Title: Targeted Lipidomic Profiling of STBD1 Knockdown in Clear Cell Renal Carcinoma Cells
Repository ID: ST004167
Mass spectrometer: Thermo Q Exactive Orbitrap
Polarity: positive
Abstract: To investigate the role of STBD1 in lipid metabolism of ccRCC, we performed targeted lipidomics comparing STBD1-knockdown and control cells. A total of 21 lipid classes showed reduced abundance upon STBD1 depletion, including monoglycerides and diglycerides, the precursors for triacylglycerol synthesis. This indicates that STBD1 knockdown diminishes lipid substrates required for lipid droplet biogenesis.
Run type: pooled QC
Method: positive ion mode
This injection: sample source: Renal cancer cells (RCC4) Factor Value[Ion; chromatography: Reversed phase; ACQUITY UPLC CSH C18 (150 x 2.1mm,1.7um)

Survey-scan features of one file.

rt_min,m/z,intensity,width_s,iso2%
7.67,873.548,4.7e4,5,-
7.70,1216.774,1.3e5,9,-
7.70,1384.834,9.8e4,5,-
7.70,818.510,8.7e4,11,-
7.70,823.582,7.6e4,8,-
7.70,736.585,7.1e4,9,-
7.70,1210.811,6.9e4,8,-
7.70,764.522,5.7e4,9,-
7.70,724.632,5.1e4,13,-
7.70,663.454,4.4e4,99,-
7.70,719.570,4.3e4,9,-
7.73,740.548,8.1e5,6,-
7.73,712.514,4.0e5,6,-
7.73,703.454,2.9e5,8,-
7.73,547.399,2.6e5,6,-
7.73,696.538,2.2e5,8,-
7.73,719.428,1.9e5,6,-
7.73,810.529,1.6e5,14,-
7.73,674.556,9.4e4,6,-
7.73,724.515,9.0e4,6,-
7.73,1087.686,8.9e4,9,-
7.73,882.601,8.6e4,11,-
7.73,639.535,7.5e4,8,-
7.75,809.576,2.0e5,9,-
7.75,777.536,1.5e5,8,-
7.75,253.216,6.9e4,27,-
7.75,396.420,5.4e4,6,-
7.75,720.496,4.4e4,11,-
7.75,394.353,3.8e4,63,-
7.75,377.326,3.8e4,30,-
7.75,318.300,3.7e4,31,-
7.78,584.561,7.3e5,8,8
7.78,664.528,2.9e5,16,-
7.78,1231.764,2.6e5,6,38
7.78,1247.738,2.2e5,6,45
7.78,1226.809,2.0e5,6,43
7.78,793.578,9.5e4,11,-
7.78,540.535,8.8e4,11,-
7.78,844.525,8.0e4,11,-
7.78,759.564,5.7e4,13,-
7.78,847.528,4.8e4,23,-
7.78,888.507,4.6e4,8,-
7.78,1254.828,4.1e4,6,-
7.78,606.543,4.0e4,8,-
7.81,797.530,2.4e5,18,35
7.81,819.512,1.7e5,11,37
7.81,858.108,4.2e4,10,-
7.83,520.509,2.9e5,6,-
7.83,1006.667,1.9e5,6,-
7.83,538.519,9.3e4,11,-
7.83,808.510,5.0e4,19,-
7.83,862.623,4.4e4,6,-
7.83,594.525,4.0e4,11,-
7.86,778.536,7.0e5,15,-
7.86,740.520,3.3e5,18,-
7.86,758.560,2.8e5,17,-
7.86,693.600,2.8e5,6,-
7.86,768.550,1.4e5,8,-
7.86,686.509,6.7e4,14,-
7.86,794.507,6.5e4,22,-
7.86,726.505,5.5e4,8,-
7.86,459.249,4.5e4,13,-
7.89,786.526,8.2e5,8,12
7.89,569.541,7.1e5,8,-
7.89,843.681,2.1e5,8,-
7.89,1506.095,2.0e5,8,38
7.89,346.333,1.7e5,8,-
7.89,1550.059,1.6e5,6,-
7.89,1528.076,1.5e5,8,41
7.89,299.258,1.2e5,8,-
7.89,787.619,1.2e5,8,-
7.89,829.665,1.1e5,8,-
7.89,801.635,8.3e4,8,-
7.89,722.553,7.3e4,10,-
7.89,676.592,7.0e4,6,-
7.89,922.500,7.0e4,10,-
7.89,716.530,5.3e4,15,-
7.89,688.526,4.7e4,19,-
7.89,502.316,4.4e4,15,-
7.89,916.482,4.3e4,8,-
7.89,990.486,4.0e4,8,-
7.89,748.549,4.0e4,6,-
7.91,738.507,7.4e5,8,-
7.91,805.554,4.6e5,10,-
7.91,686.557,2.6e5,7,-
7.91,854.513,1.8e5,10,-
7.91,668.546,1.7e5,7,-
7.91,763.537,1.3e5,8,-
7.91,760.489,1.3e5,7,-
7.91,777.611,1.1e5,8,-
7.91,780.512,1.1e5,7,-
7.91,724.513,1.0e5,10,-
7.91,384.347,9.5e4,26,-
7.91,848.495,7.9e4,10,-
7.91,844.484,7.1e4,10,-
7.91,496.421,6.5e4,35,-
7.91,836.095,6.4e4,11,-
7.91,821.527,6.2e4,8,-
7.91,516.332,4.3e4,27,-
7.91,249.185,4.1e4,22,-
7.91,802.499,4.0e4,12,-
7.91,226.180,4.0e4,21,-
7.94,740.564,5.3e5,6,-
7.94,928.591,4.1e5,6,-
7.94,911.564,3.5e5,6,-
7.94,933.546,2.6e5,8,23
7.94,526.519,2.4e5,8,-
7.94,718.583,1.7e5,6,-
7.94,412.415,1.4e5,6,-
7.94,840.612,1.2e5,6,-
7.94,955.528,1.1e5,6,-
7.94,862.591,9.1e4,8,-
7.94,556.530,9.0e4,8,-
7.94,713.556,5.8e4,6,-
7.94,799.594,5.7e4,8,-
7.94,796.577,4.4e4,12,-
7.94,429.405,4.4e4,13,-
7.94,817.554,4.2e4,12,-
7.94,692.577,4.0e4,6,-
7.97,1215.769,4.6e5,6,-
7.97,1210.813,3.5e5,6,39
7.97,1238.832,2.0e5,6,-
7.97,1251.840,1.1e5,6,-
7.99,551.503,2.4e5,7,-
7.99,762.506,3.8e4,7,-
7.99,473.265,3.6e4,15,-
8.08,731.541,6.2e5,20,-
8.08,636.496,5.5e5,11,-
8.08,775.548,4.0e5,12,-
8.08,752.520,3.3e5,28,-
8.08,839.554,3.0e5,12,-
8.08,1077.344,2.8e5,6,-
8.10,703.523,6.9e5,8,-
8.10,908.616,4.3e5,9,-
8.10,619.118,2.8e5,6,-
8.10,861.534,2.3e5,8,-
8.10,714.506,2.2e5,8,-
8.13,251.200,4.3e5,15,-
8.13,739.527,1.9e5,6,-
8.13,482.405,1.7e5,14,-
8.18,338.341,5.6e5,18,-
8.18,858.525,4.6e5,9,-
8.18,651.534,3.4e5,10,-
8.18,453.229,3.3e5,156,-
8.18,716.561,2.6e5,14,-
8.18,439.213,2.6e5,33,-
8.18,327.253,1.9e5,23,-
8.20,707.476,6.0e5,7,-
8.20,383.330,5.9e5,12,-
8.20,739.718,5.9e5,6,-
8.20,858.600,4.4e5,12,-
8.20,676.477,3.9e5,6,-
8.20,690.542,3.1e5,15,-
8.20,737.575,3.0e5,6,-
8.20,339.345,2.4e5,15,-
8.20,740.555,2.3e5,20,-
8.23,1412.068,6.6e5,7,-
8.23,1444.177,5.3e5,6,-
8.23,759.622,5.0e5,9,-
8.23,370.355,4.0e5,6,-
8.23,385.347,1.9e5,10,-
8.25,820.585,5.7e5,13,-
8.25,517.532,5.3e5,4,-
8.25,776.605,4.0e5,7,-
8.25,1439.087,2.7e5,7,-
8.28,499.521,8.4e5,6,-
8.28,539.513,4.0e5,5,-
8.28,751.572,3.6e5,8,-
8.28,828.615,3.6e5,9,-
8.28,796.507,2.6e5,12,-
8.28,661.528,2.3e5,6,-
8.28,1471.196,1.9e5,9,-
8.33,510.488,7.3e5,6,-
8.33,297.242,2.5e5,95,-
8.33,1461.070,2.4e5,6,-
8.33,790.607,1.5e5,8,-
8.33,526.431,1.2e5,8,-
8.35,281.050,8.0e5,8,-
8.35,788.555,7.3e5,6,-
8.35,1486.084,6.2e5,8,53
8.35,739.600,5.9e5,8,-
8.35,536.123,5.8e5,6,-
8.35,1464.101,5.2e5,12,-
8.35,755.037,4.6e5,9,-
8.35,1060.502,3.6e5,6,-
8.35,535.539,2.5e5,6,-
8.35,415.036,2.4e5,5,-
8.35,536.793,2.3e5,6,-
8.35,1120.309,2.1e5,8,-
8.35,1062.250,2.1e5,6,-
8.35,438.379,1.6e5,16,-
8.35,779.542,1.3e5,6,-
8.35,859.602,1.1e5,15,-
8.35,550.181,9.7e4,6,-
8.35,255.195,6.9e4,11,-
8.38,551.503,2.1e5,8,-
8.38,1536.096,1.9e5,8,-
8.38,295.227,1.1e5,14,-
8.40,884.615,5.0e5,9,-
8.40,731.552,2.6e5,8,-
